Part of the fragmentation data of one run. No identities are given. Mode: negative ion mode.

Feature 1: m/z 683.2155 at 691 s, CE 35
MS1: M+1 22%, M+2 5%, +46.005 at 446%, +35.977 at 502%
340.252 <999>; 339.198 <657>; 341.154 <414>; 604.892 <52>; 622.728 <38>; 503.013 <34>; 442.905 <28>

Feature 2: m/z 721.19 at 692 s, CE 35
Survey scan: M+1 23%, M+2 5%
377.202 <999>; 378.459 <468>; 379.258 <329>; 623.068 <184>; 684.026 <176>; 700.191 <18>

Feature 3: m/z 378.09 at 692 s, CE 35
160.922 <999>; 178.920 <375>; 162.024 <111>; 341.048 <89>; 262.918 <67>; 143.007 <44>; 179.981 <43>; 281.091 <29>; 261.947 <22>; 323.096 <17>; 280.311 <13>; 342.023 <12>; 115.053 <11>; 144.070 <11>; 263.839 <11>

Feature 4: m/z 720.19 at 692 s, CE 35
377.123 <999>; 378.289 <238>; 339.724 <165>; 700.237 <79>

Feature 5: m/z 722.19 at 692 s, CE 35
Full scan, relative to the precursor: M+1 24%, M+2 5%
421.092 <999>; 380.390 <544>; 379.641 <523>

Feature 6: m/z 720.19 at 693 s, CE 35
377.134 <999>; 378.162 <50>; 682.955 <44>; 623.621 <37>; 701.240 <31>; 281.017 <27>; 341.154 <24>

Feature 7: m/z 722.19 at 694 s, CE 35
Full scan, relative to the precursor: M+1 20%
702.268 <999>; 379.175 <568>

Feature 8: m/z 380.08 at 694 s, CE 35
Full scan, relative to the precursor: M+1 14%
161.038 <999>; 178.947 <344>; 161.972 <203>; 341.021 <79>; 179.967 <67>; 263.040 <59>; 142.926 <41>; 163.007 <34>; 342.051 <29>; 262.287 <27>; 263.874 <22>; 181.106 <21>; 112.941 <19>

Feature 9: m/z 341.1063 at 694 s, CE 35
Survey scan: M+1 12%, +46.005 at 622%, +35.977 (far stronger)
183.030 <999>; 184.038 <923>; 198.981 <539>; 160.984 <228>; 185.057 <156>; 198.218 <134>; 225.214 <65>; 268.219 <64>; 227.056 <63>; 197.021 <51>; 201.223 <51>; 261.232 <44>; 213.965 <43>; 297.187 <33>; 276.000 <31>; 269.061 <27>; 254.056 <23>

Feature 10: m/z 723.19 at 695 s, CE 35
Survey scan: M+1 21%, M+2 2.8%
380.368 <999>; 379.055 <356>; 381.428 <328>

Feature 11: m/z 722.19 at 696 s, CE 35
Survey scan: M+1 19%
353.235 <999>; 378.989 <566>; 380.208 <553>

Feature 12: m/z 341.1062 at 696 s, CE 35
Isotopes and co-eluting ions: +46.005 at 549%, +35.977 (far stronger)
182.960 <999>; 184.060 <847>; 185.105 <577>; 199.117 <359>; 197.981 <219>; 161.121 <168>; 212.021 <145>; 213.830 <144>; 238.228 <138>; 323.340 <135>; 228.085 <111>; 185.803 <101>; 241.005 <100>; 297.232 <92>; 282.352 <63>; 169.923 <62>; 171.989 <45>; 142.910 <40>; 227.287 <39>; 275.722 <36>

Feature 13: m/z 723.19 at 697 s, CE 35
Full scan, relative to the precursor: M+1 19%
381.328 <999>

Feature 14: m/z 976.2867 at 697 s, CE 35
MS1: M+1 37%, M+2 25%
560.384 <999>; 303.218 <280>

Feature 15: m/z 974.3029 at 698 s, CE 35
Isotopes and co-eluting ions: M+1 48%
515.000 <999>

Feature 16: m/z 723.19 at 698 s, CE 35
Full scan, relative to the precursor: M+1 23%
704.149 <999>; 379.230 <478>; 706.118 <465>; 380.276 <310>; 405.252 <228>

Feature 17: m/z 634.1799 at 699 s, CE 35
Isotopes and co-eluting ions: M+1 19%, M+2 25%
290.246 <999>; 242.183 <452>; 291.184 <431>; 292.093 <257>; 573.699 <257>; 472.183 <186>; 382.374 <37>

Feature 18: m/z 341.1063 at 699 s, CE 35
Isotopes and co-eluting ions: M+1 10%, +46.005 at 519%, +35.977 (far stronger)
182.942 <999>; 185.009 <675>; 199.021 <608>; 183.947 <489>; 213.065 <351>; 197.081 <263>; 198.154 <136>; 199.865 <96>; 293.120 <88>; 223.180 <77>; 255.176 <77>; 257.937 <77>; 169.967 <72>; 171.137 <64>; 303.180 <48>; 299.127 <48>

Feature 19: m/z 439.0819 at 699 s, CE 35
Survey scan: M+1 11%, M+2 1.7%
161.044 <999>; 379.166 <715>; 421.228 <493>; 178.961 <396>; 277.058 <315>; 341.047 <158>; 258.999 <101>; 361.347 <54>; 162.072 <53>; 262.226 <51>; 262.959 <48>; 403.016 <40>; 422.302 <31>; 281.151 <28>; 143.049 <23>

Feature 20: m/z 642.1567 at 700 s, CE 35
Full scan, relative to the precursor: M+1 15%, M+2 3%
300.152 <999>; 220.012 <44>; 466.235 <12>

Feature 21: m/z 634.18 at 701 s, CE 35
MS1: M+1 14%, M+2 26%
292.141 <999>; 242.021 <535>; 377.319 <487>; 572.679 <263>; 291.189 <222>; 290.231 <38>

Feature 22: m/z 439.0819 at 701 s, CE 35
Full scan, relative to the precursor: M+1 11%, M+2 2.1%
161.064 <999>; 421.176 <644>; 379.005 <384>; 179.024 <304>; 277.051 <256>; 340.798 <167>; 259.028 <77>; 262.829 <66>; 422.122 <47>; 143.022 <45>; 380.129 <16>; 360.928 <13>; 281.047 <13>; 143.955 <13>; 132.903 <12>

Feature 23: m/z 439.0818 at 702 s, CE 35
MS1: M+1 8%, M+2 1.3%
160.965 <999>; 379.053 <884>; 421.165 <585>; 178.937 <436>; 277.246 <150>; 258.993 <139>; 341.292 <78>; 280.773 <22>; 360.979 <13>

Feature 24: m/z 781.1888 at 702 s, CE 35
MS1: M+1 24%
615.819 <999>

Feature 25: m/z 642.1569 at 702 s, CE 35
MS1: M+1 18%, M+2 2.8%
300.097 <999>; 220.004 <24>; 381.788 <21>

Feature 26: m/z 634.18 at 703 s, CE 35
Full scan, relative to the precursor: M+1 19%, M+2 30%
242.131 <999>; 292.101 <783>; 291.107 <284>; 377.234 <203>; 289.966 <151>; 573.145 <122>; 470.769 <82>; 574.384 <37>; 335.379 <15>; 411.300 <14>

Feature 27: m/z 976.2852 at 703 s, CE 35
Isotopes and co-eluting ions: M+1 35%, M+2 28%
746.332 <999>

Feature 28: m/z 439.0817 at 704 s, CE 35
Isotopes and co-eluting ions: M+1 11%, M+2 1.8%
160.976 <999>; 178.909 <667>; 421.384 <286>; 277.086 <212>; 379.134 <211>; 280.808 <50>; 341.017 <33>; 142.959 <33>; 403.443 <25>; 408.896 <23>

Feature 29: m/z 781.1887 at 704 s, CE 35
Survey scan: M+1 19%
762.161 <999>

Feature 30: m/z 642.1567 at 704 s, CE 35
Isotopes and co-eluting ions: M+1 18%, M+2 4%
300.172 <999>; 465.988 <105>; 220.018 <83>; 381.858 <73>; 480.288 <19>; 624.465 <17>; 262.149 <17>; 305.215 <12>

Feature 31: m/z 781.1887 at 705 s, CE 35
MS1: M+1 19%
742.136 <999>

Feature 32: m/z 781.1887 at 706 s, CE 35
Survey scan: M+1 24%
764.771 <999>

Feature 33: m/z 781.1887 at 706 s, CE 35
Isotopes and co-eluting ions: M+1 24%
762.035 <999>; 565.920 <884>

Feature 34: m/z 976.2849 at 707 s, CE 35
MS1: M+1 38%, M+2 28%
625.753 <999>; 883.887 <363>; 646.313 <228>

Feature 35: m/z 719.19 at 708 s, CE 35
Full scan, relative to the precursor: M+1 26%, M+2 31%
659.437 <999>

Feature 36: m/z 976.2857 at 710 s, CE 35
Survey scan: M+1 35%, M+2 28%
678.227 <999>; 565.799 <744>

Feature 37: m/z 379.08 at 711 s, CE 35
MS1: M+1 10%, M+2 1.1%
160.921 <999>; 179.011 <303>; 161.995 <190>; 262.758 <76>; 180.015 <52>; 341.078 <46>; 143.030 <42>; 263.753 <31>; 342.141 <28>; 162.924 <21>; 144.073 <20>; 180.961 <16>; 262.143 <14>; 112.901 <13>

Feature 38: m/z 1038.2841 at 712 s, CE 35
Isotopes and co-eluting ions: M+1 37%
981.350 <999>

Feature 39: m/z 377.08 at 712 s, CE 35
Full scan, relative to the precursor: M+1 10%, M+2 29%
161.043 <999>; 178.919 <377>; 262.838 <86>; 340.919 <69>; 143.002 <61>; 280.893 <29>; 118.972 <14>; 112.924 <13>; 149.109 <11>

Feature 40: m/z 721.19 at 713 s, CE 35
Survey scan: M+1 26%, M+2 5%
241.098 <999>; 379.314 <428>; 463.183 <364>; 621.515 <302>

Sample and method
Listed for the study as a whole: food metagenome, blank sample
Mass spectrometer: LTQ-FT (Thermo Fisher Scientific)
Sample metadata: food: Liquid milk; organism: food metagenome
Project: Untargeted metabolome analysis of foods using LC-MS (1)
